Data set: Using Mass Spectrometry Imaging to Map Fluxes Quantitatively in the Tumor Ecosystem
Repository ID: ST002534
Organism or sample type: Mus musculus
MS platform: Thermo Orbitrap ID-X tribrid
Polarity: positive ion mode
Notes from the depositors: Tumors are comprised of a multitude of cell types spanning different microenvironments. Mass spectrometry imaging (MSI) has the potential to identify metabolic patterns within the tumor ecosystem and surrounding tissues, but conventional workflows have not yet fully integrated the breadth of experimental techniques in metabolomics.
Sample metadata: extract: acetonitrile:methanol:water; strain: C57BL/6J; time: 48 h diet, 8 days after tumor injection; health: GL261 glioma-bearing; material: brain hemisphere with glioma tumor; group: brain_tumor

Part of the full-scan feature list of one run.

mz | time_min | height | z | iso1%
118.065 | 5.43 | 1.5e5 | - | -
162.106 | 5.43 | 1.3e5 | - | -
95.049 | 5.43 | 1.2e5 | - | -
352.128 | 5.43 | 1.1e5 | - | -
349.118 | 5.43 | 1.0e5 | 1 | 30
162.110 | 5.46 | 7.3e6 | - | -
274.092 | 5.46 | 2.8e5 | 1 | 18
310.113 | 5.46 | 2.5e5 | 1 | 15
354.134 | 5.46 | 1.9e5 | - | -
353.131 | 5.46 | 1.4e5 | - | -
136.074 | 5.46 | 1.0e5 | - | -
491.187 | 5.46 | 9.3e4 | 1 | 34
355.138 | 5.46 | 9.1e4 | - | -
160.131 | 5.49 | 1.3e6 | - | -
292.103 | 5.49 | 1.7e5 | 1 | 14
212.092 | 5.49 | 1.2e5 | - | -
277.102 | 5.49 | 1.1e5 | - | -
233.915 | 5.49 | 1.0e5 | - | -
313.123 | 5.49 | 9.3e4 | - | -
144.982 | 5.52 | 8.3e5 | 1 | 3
332.095 | 5.52 | 2.3e5 | - | -
104.071 | 5.55 | 2.2e5 | - | -
121.966 | 5.58 | 1.4e5 | - | -
235.913 | 5.58 | 8.6e4 | - | -
104.071 | 5.61 | 2.6e5 | - | -
79.042 | 5.61 | 1.4e5 | - | -
81.045 | 5.61 | 1.2e5 | - | -
171.113 | 5.66 | 1.6e5 | 1 | 7
92.037 | 5.70 | 5.3e5 | - | -
92.036 | 5.70 | 1.1e5 | - | -
79.042 | 5.73 | 1.4e5 | - | -
91.029 | 5.73 | 1.2e5 | - | -
122.096 | 5.73 | 1.0e5 | 1 | 7
102.128 | 5.79 | 1.5e5 | 1 | 6
92.037 | 5.85 | 5.5e5 | 1 | 4
81.045 | 5.85 | 1.3e5 | - | -
120.065 | 5.89 | 4.8e5 | - | -
385.129 | 5.89 | 2.5e5 | 1 | 20
102.128 | 5.89 | 1.9e5 | - | -
390.146 | 5.89 | 1.5e5 | 1 | 32
122.096 | 5.89 | 1.1e5 | 1 | 7
238.130 | 5.92 | 9.1e4 | - | -
74.060 | 5.95 | 3.4e5 | - | -
102.055 | 5.98 | 7.0e5 | 1 | 3
102.054 | 5.98 | 1.3e5 | 1 | 14
212.092 | 5.98 | 1.3e5 | - | -
120.066 | 6.01 | 2.6e6 | 1 | 3
212.095 | 6.01 | 1.1e6 | 1 | 6
74.060 | 6.01 | 4.6e5 | - | -
108.011 | 6.01 | 2.8e5 | - | -
559.158 | 6.01 | 2.1e5 | 1 | 21
564.175 | 6.01 | 1.0e5 | - | -
348.070 | 6.04 | 6.2e6 | 1 | 15
353.087 | 6.04 | 3.3e6 | 1 | 30
352.084 | 6.04 | 7.9e5 | - | -
351.080 | 6.04 | 7.0e5 | - | -
356.097 | 6.04 | 4.5e5 | - | -
120.064 | 6.04 | 2.8e5 | - | -
136.062 | 6.04 | 2.3e5 | 1 | 13
426.048 | 6.04 | 1.2e5 | - | -
126.022 | 6.07 | 1.9e7 | 1 | 2
126.021 | 6.07 | 3.1e6 | 1 | 13
251.037 | 6.07 | 2.0e6 | 1 | 5
132.075 | 6.07 | 9.5e5 | - | -
501.066 | 6.07 | 8.4e5 | 1 | 11
348.064 | 6.07 | 5.3e5 | 1 | 30
626.081 | 6.07 | 4.0e5 | - | -
376.051 | 6.07 | 3.5e5 | - | -
104.106 | 6.07 | 2.7e5 | - | -
357.100 | 6.07 | 1.9e5 | 1 | 16
723.114 | 6.07 | 1.9e5 | - | -
132.066 | 6.07 | 1.7e5 | - | -
598.100 | 6.07 | 1.4e5 | - | -
127.021 | 6.07 | 1.2e5 | - | -
751.095 | 6.07 | 9.4e4 | - | -
628.076 | 6.07 | 8.4e4 | - | -
258.110 | 6.10 | 2.5e7 | 1 | 15
261.120 | 6.10 | 1.9e7 | 1 | 5
184.073 | 6.10 | 1.3e5 | - | -
133.080 | 6.13 | 3.8e6 | 1 | 10
671.149 | 6.15 | 1.1e5 | - | -
132.087 | 6.15 | 9.9e4 | - | -
284.106 | 6.15 | 8.9e4 | - | -
389.180 | 6.18 | 5.3e5 | - | -
132.072 | 6.18 | 4.5e5 | - | -
392.190 | 6.18 | 3.5e5 | - | -
261.144 | 6.18 | 1.3e5 | - | -
132.088 | 6.18 | 1.2e5 | - | -
518.223 | 6.18 | 1.1e5 | - | -
666.133 | 6.18 | 9.3e4 | - | -
230.096 | 6.18 | 8.4e4 | - | -
133.078 | 6.21 | 1.4e6 | - | -
93.065 | 6.21 | 9.0e4 | - | -
132.067 | 6.21 | 8.8e4 | - | -
132.077 | 6.24 | 1.4e8 | 1 | 7
90.055 | 6.24 | 6.9e6 | 1 | 3
263.146 | 6.24 | 2.2e6 | 1 | 12
313.108 | 6.24 | 1.6e6 | 1 | 35
90.054 | 6.24 | 1.5e6 | - | -
133.074 | 6.24 | 1.3e6 | - | -
